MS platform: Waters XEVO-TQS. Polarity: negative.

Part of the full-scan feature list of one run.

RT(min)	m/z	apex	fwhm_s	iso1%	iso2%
6.02	119.913	1.4e6	12	-	-
6.05	299.595	8.8e6	10	-	-
6.05	300.107	6.6e6	14	-	-
6.05	300.171	5.8e6	10	-	-
6.05	309.584	3.5e6	14	-	-
6.05	364.968	3.3e6	14	-	-
6.05	136.179	3.1e6	84	-	-
6.05	310.096	2.1e6	20	-	-
6.05	168.390	1.2e6	16	-	-
6.05	228.711	1.1e6	12	-	-
6.08	382.128	8.6e6	8	-	-
6.08	382.256	8.4e6	8	-	-
6.08	382.064	7.2e6	10	-	-
6.08	381.936	7.1e6	8	-	-
6.08	61.507	7.0e6	69	-	-
6.08	381.744	6.9e6	10	-	-
6.08	382.320	6.8e6	8	-	-
6.08	381.872	6.5e6	10	-	-
6.08	382.192	6.1e6	10	-	-
6.08	382.000	5.9e6	8	-	-
6.08	300.043	5.8e6	10	-	-
6.08	382.448	5.2e6	12	-	-
6.08	381.680	5.2e6	10	-	-
6.08	382.512	4.4e6	8	-	-
6.08	382.384	4.2e6	10	-	-
6.08	365.032	3.3e6	12	-	-
6.08	365.224	2.6e6	10	-	-
6.12	365.161	4.3e6	10	-	-
6.12	365.096	3.2e6	8	-	-
6.12	127.085	2.1e6	27	-	-
6.15	322.774	8.4e6	16	-	-
6.15	126.765	2.9e6	16	-	-
6.15	323.670	2.1e6	16	-	-
6.19	61.635	9.0e6	108	-	-
6.19	323.478	7.2e6	14	-	-
6.19	322.710	6.6e6	16	-	-
6.19	396.214	6.3e6	18	-	-
6.19	396.342	5.6e6	16	-	-
6.19	322.646	5.2e6	12	-	-
6.19	395.893	5.2e6	18	-	-
6.19	396.150	4.5e6	8	-	-
6.19	136.115	4.5e6	43	-	-
6.19	136.051	4.0e6	82	-	-
6.19	212.959	2.6e6	20	-	-
6.19	396.534	2.4e6	16	-	-
6.19	324.310	2.4e6	12	-	-
6.19	316.563	2.1e6	73	-	-
6.19	149.051	1.9e6	20	-	-
6.19	136.307	1.9e6	43	-	-
6.19	213.215	1.6e6	22	-	-
6.22	323.350	8.2e6	16	-	-
6.22	396.086	7.3e6	16	-	-
6.22	395.958	6.0e6	14	-	-
6.22	396.022	6.0e6	16	-	-
6.22	323.542	5.8e6	12	-	-
6.22	396.406	4.7e6	16	-	-
6.22	396.470	4.4e6	16	-	-
6.22	323.606	3.5e6	12	-	-
6.22	316.947	2.4e6	45	-	-
6.22	316.435	2.3e6	51	-	-
6.22	350.946	2.0e6	12	-	-
6.22	324.118	2.0e6	10	-	-
6.22	137.011	1.9e6	53	-	-
6.22	148.602	1.7e6	43	-	-
6.25	644.750	9.4e6	6	-	-
6.25	646.159	9.2e6	8	-	-
6.25	644.814	9.0e6	12	-	-
6.25	313.745	8.9e6	12	-	-
6.25	646.415	8.2e6	8	-	-
6.25	314.386	8.1e6	10	-	-
6.25	645.711	7.8e6	12	-	-
6.25	182.798	7.3e6	14	-	-
6.25	378.990	5.6e6	12	-	-
6.25	183.311	4.4e6	39	-	-
6.25	647.183	4.4e6	8	-	-
6.25	182.478	4.4e6	18	-	-
6.25	379.375	4.0e6	12	-	-
6.25	378.734	3.6e6	12	-	-
6.25	379.182	3.5e6	14	-	-
6.25	351.010	3.1e6	8	-	-
6.25	661.268	3.0e6	10	-	-
6.25	350.882	2.7e6	12	-	-
6.25	148.859	2.2e6	31	-	-
6.25	350.754	1.9e6	10	-	-
6.29	314.258	9.7e6	14	-	-
6.29	645.967	8.2e6	8	-	-
6.29	314.450	8.1e6	12	-	-
6.29	314.514	6.8e6	8	-	-
6.29	378.862	5.6e6	8	-	-
6.29	183.118	5.2e6	39	-	-
6.29	183.182	5.1e6	12	-	-
6.29	379.118	4.5e6	12	-	-
6.29	378.926	4.4e6	10	-	-
6.29	351.138	3.2e6	14	-	-
6.29	213.023	2.8e6	59	-	-
6.29	379.439	2.7e6	12	-	-
6.29	378.798	2.5e6	8	-	-
6.29	324.246	2.4e6	16	-	-
6.29	148.794	2.0e6	18	-	-
6.29	136.883	1.9e6	57	-	-
